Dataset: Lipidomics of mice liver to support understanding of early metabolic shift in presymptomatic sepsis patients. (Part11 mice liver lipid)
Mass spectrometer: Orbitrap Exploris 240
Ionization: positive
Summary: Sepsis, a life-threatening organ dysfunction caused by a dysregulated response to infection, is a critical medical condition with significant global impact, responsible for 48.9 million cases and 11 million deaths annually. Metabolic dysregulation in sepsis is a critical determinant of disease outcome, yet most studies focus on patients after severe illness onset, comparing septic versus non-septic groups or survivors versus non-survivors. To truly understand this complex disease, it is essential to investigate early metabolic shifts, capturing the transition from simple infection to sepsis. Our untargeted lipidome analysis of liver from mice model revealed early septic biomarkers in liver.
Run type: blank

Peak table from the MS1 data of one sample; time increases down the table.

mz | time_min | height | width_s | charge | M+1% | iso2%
1030.764 | 21.01 | 5.8e4 | 6 | - | - | -
367.991 | 21.01 | 5.3e4 | 10 | - | - | -
825.803 | 21.01 | 5.2e4 | 3 | - | - | -
371.000 | 21.01 | 4.8e4 | 5 | - | - | -
431.933 | 21.01 | 4.8e4 | 7 | - | - | -
305.157 | 21.01 | 4.7e4 | 7 | - | - | -
680.869 | 21.03 | 2.1e5 | 6 | 1 | 28 | 21
906.827 | 21.03 | 2.0e5 | 5 | - | - | -
514.875 | 21.03 | 2.0e5 | 5 | - | - | -
582.863 | 21.03 | 1.9e5 | 5 | - | - | -
304.895 | 21.03 | 1.7e5 | 11 | - | - | -
718.837 | 21.03 | 1.6e5 | 5 | - | - | -
378.901 | 21.03 | 1.6e5 | 5 | - | - | -
650.850 | 21.03 | 1.5e5 | 5 | - | - | -
974.813 | 21.03 | 1.5e5 | 5 | - | - | -
395.411 | 21.03 | 1.3e5 | 3 | - | - | -
786.826 | 21.03 | 1.2e5 | 5 | - | - | -
349.018 | 21.03 | 1.2e5 | 5 | - | - | -
440.870 | 21.03 | 1.1e5 | 7 | - | - | -
816.844 | 21.03 | 1.1e5 | 5 | - | - | -
257.197 | 21.03 | 1.1e5 | 7 | - | - | -
497.480 | 21.03 | 1.0e5 | 3 | 2 | 80 | -
1042.803 | 21.03 | 9.9e4 | 4 | - | - | -
968.796 | 21.03 | 9.6e4 | 5 | - | - | -
576.845 | 21.03 | 8.9e4 | 6 | - | - | -
712.820 | 21.03 | 8.9e4 | 5 | - | - | -
508.858 | 21.03 | 8.5e4 | 7 | - | - | -
980.764 | 21.03 | 8.1e4 | 5 | - | - | -
848.795 | 21.03 | 7.9e4 | 4 | - | - | -
738.827 | 21.03 | 6.9e4 | 7 | - | - | -
984.771 | 21.03 | 5.4e4 | 4 | - | - | -
1094.746 | 21.03 | 5.4e4 | 3 | - | - | -
1078.764 | 21.03 | 5.4e4 | 5 | - | - | -
946.801 | 21.03 | 5.1e4 | 5 | - | - | -
1010.777 | 21.03 | 5.0e4 | 5 | - | - | -
372.184 | 21.03 | 4.7e4 | 7 | - | - | -
764.833 | 21.04 | 1.9e5 | 6 | 1 | 30 | -
832.821 | 21.04 | 1.6e5 | 5 | 1 | 32 | -
748.856 | 21.04 | 1.6e5 | 6 | 1 | 25 | -
356.909 | 21.04 | 1.5e5 | 10 | - | - | -
900.810 | 21.04 | 1.2e5 | 5 | 1 | 47 | -
952.820 | 21.04 | 1.1e5 | 5 | - | - | -
884.832 | 21.04 | 1.1e5 | 5 | - | - | -
644.832 | 21.04 | 9.8e4 | 5 | - | - | -
686.821 | 21.04 | 8.8e4 | 6 | - | - | -
854.813 | 21.04 | 8.8e4 | 5 | - | - | -
776.804 | 21.04 | 7.9e4 | 7 | - | - | -
1020.807 | 21.04 | 7.8e4 | 4 | - | - | -
470.890 | 21.04 | 7.7e4 | 11 | - | - | -
810.828 | 21.04 | 7.6e4 | 5 | - | - | -
1036.783 | 21.04 | 7.2e4 | 5 | - | - | -
912.777 | 21.04 | 7.2e4 | 3 | - | - | -
962.779 | 21.04 | 6.7e4 | 4 | - | - | -
894.792 | 21.04 | 6.5e4 | 4 | - | - | -
890.780 | 21.04 | 6.5e4 | 6 | - | - | -
922.798 | 21.04 | 6.2e4 | 5 | - | - | -
990.789 | 21.04 | 6.1e4 | 4 | - | - | -
874.801 | 21.04 | 5.7e4 | 5 | - | - | -
878.814 | 21.04 | 5.6e4 | 6 | - | - | -
1172.758 | 21.04 | 5.5e4 | 3 | - | - | -
1104.771 | 21.04 | 5.4e4 | 4 | - | - | -
1110.788 | 21.04 | 5.4e4 | 5 | - | - | -
1014.785 | 21.04 | 4.9e4 | 4 | - | - | -
1098.752 | 21.04 | 4.9e4 | 3 | - | - | -
830.810 | 21.04 | 4.8e4 | 5 | - | - | -
220.935 | 21.05 | 1.7e5 | 11 | - | - | -
368.883 | 21.05 | 1.6e5 | 6 | - | - | -
572.846 | 21.05 | 1.4e5 | 5 | - | - | -
640.833 | 21.05 | 1.2e5 | 5 | - | - | -
618.834 | 21.05 | 1.0e5 | 7 | - | - | -
822.794 | 21.05 | 9.4e4 | 5 | - | - | -
674.853 | 21.05 | 8.2e4 | 6 | - | - | -
754.807 | 21.05 | 8.0e4 | 6 | - | - | -
844.789 | 21.05 | 8.0e4 | 6 | - | - | -
690.828 | 21.05 | 7.9e4 | 7 | - | - | -
215.125 | 21.05 | 7.3e4 | 13 | - | - | -
742.840 | 21.05 | 7.3e4 | 6 | - | - | -
958.770 | 21.05 | 6.8e4 | 7 | - | - | -
758.816 | 21.05 | 6.1e4 | 6 | - | - | -
974.751 | 21.05 | 5.9e4 | 5 | - | - | -
916.782 | 21.05 | 5.6e4 | 5 | - | - | -
301.147 | 21.05 | 5.3e4 | 53 | - | - | -
1048.751 | 21.05 | 5.2e4 | 4 | - | - | -
726.862 | 21.05 | 5.1e4 | 5 | - | - | -
1116.746 | 21.05 | 4.9e4 | 4 | - | - | -
504.859 | 21.06 | 1.5e5 | 6 | - | - | -
436.871 | 21.06 | 1.5e5 | 6 | - | - | -
232.908 | 21.06 | 1.4e5 | 8 | - | - | -
770.786 | 21.06 | 7.3e4 | 7 | - | - | -
258.116 | 21.06 | 6.2e4 | 12 | - | - | -
224.956 | 21.06 | 5.7e4 | 9 | - | - | -
838.775 | 21.06 | 5.7e4 | 5 | - | - | -
520.832 | 21.06 | 5.4e4 | 4 | - | - | -
255.157 | 21.06 | 4.9e4 | 9 | - | - | -
550.848 | 21.07 | 9.2e4 | 7 | - | - | -
538.877 | 21.07 | 8.7e4 | 9 | - | - | -
318.937 | 21.07 | 4.5e4 | 11 | - | - | -
430.854 | 21.08 | 1.0e5 | 8 | - | - | -
498.841 | 21.08 | 9.2e4 | 7 | - | - | -
346.889 | 21.08 | 8.8e4 | 7 | - | - | -
